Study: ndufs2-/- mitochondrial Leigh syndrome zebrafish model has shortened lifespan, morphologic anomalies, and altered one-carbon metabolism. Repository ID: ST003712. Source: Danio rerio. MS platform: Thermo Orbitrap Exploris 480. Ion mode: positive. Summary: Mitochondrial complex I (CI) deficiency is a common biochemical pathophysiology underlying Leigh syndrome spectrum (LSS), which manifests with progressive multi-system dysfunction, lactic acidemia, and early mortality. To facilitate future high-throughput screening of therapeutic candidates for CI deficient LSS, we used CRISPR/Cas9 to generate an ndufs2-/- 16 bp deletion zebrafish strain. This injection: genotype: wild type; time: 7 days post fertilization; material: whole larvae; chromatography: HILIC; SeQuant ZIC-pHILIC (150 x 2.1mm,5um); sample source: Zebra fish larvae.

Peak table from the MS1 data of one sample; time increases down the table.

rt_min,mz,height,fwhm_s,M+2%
0.59,207.018,7.2e5,12,38
0.59,193.002,7.2e5,7,37
0.59,520.510,6.3e5,4,-
0.59,760.587,6.0e5,7,-
0.59,369.352,5.0e5,9,-
0.59,630.619,4.9e5,4,-
0.59,632.635,3.9e5,4,-
0.59,146.981,3.6e5,9,-
0.59,214.984,2.9e5,12,-
0.59,230.958,2.1e5,12,-
0.59,224.909,1.7e5,12,-
0.59,130.050,1.6e5,13,-
0.59,874.788,1.4e5,7,-
0.59,102.092,1.2e5,13,-
0.59,310.202,1.2e5,13,-
0.59,216.980,1.1e5,12,-
0.59,208.935,9.8e4,12,-
0.59,876.804,8.6e4,6,-
0.59,262.865,8.0e4,12,-
0.59,384.335,7.4e4,10,-
0.59,84.045,7.2e4,12,-
0.59,232.062,7.0e4,12,-
0.59,137.065,6.7e4,12,-
0.62,207.124,1.7e5,13,-
0.62,162.076,1.6e5,14,-
0.62,242.285,1.2e5,14,-
0.62,168.077,1.1e5,13,-
0.62,207.160,9.4e4,13,-
0.62,139.988,8.8e4,7,-
0.62,106.050,7.9e4,13,-
0.62,155.082,7.3e4,12,-
0.62,250.988,7.2e4,12,-
0.62,214.253,7.1e4,13,-
0.64,247.167,1.0e6,22,-
0.64,147.077,3.4e5,14,-
0.64,178.123,3.2e5,19,-
0.64,166.098,2.8e5,14,-
0.64,208.170,1.9e5,14,-
0.64,210.088,1.7e5,13,-
0.64,813.686,1.7e5,13,-
0.64,143.082,1.5e5,13,-
0.64,98.919,1.3e5,12,-
0.64,267.186,1.1e5,13,-
0.64,194.118,1.1e5,13,-
0.64,167.155,8.2e4,13,-
0.64,117.102,8.0e4,12,-
0.67,524.372,1.1e6,7,-
0.67,332.332,6.6e5,9,-
0.67,496.341,6.3e5,7,-
0.67,304.301,5.7e5,9,-
0.67,758.571,4.0e5,9,-
0.67,88.112,3.6e5,19,-
0.67,230.140,3.4e5,16,-
0.67,810.602,2.8e5,9,-
0.67,806.571,2.5e5,10,-
0.67,90.055,2.4e5,16,-
0.67,787.606,2.2e5,9,-
0.67,172.153,2.2e5,14,-
0.67,520.341,2.0e5,10,-
0.67,113.116,1.8e5,14,-
0.67,174.128,1.7e5,16,-
0.67,88.051,1.5e5,13,-
0.67,104.107,1.5e5,14,-
0.67,119.090,1.3e5,14,-
0.67,482.325,1.3e5,7,-
0.67,360.363,1.2e5,7,-
0.67,102.128,1.2e5,19,-
0.67,112.087,1.1e5,13,-
0.67,734.571,1.0e5,9,-
0.67,531.409,9.9e4,9,-
0.67,526.432,7.9e4,13,-
0.67,248.036,7.3e4,12,-
0.69,150.113,6.6e5,27,-
0.69,165.114,4.9e5,19,-
0.69,96.922,3.3e5,12,-
0.69,156.077,1.8e5,13,-
0.69,816.705,1.4e5,13,-
0.69,108.081,7.3e4,13,-
0.69,215.126,6.9e4,12,-
0.71,89.071,1.4e6,16,-
0.71,250.052,8.4e5,13,7
0.71,234.078,8.1e5,13,-
0.71,210.080,6.8e5,16,-
0.71,112.896,3.8e5,12,-
0.71,208.118,2.7e5,16,-
0.71,131.082,2.3e5,14,-
0.71,136.112,2.2e5,14,-
0.71,125.071,1.9e5,13,-
0.71,83.060,1.8e5,16,-
0.71,134.118,1.6e5,13,-
0.71,86.060,1.4e5,13,-
0.71,80.948,1.4e5,12,-
0.71,111.055,1.3e5,13,-
0.71,166.108,1.3e5,13,-
0.71,167.079,1.2e5,13,-
0.71,114.893,1.2e5,12,-
0.71,101.071,1.1e5,13,-
0.71,159.113,1.0e5,13,-
0.71,169.134,9.9e4,13,-
0.71,423.184,9.5e4,12,-
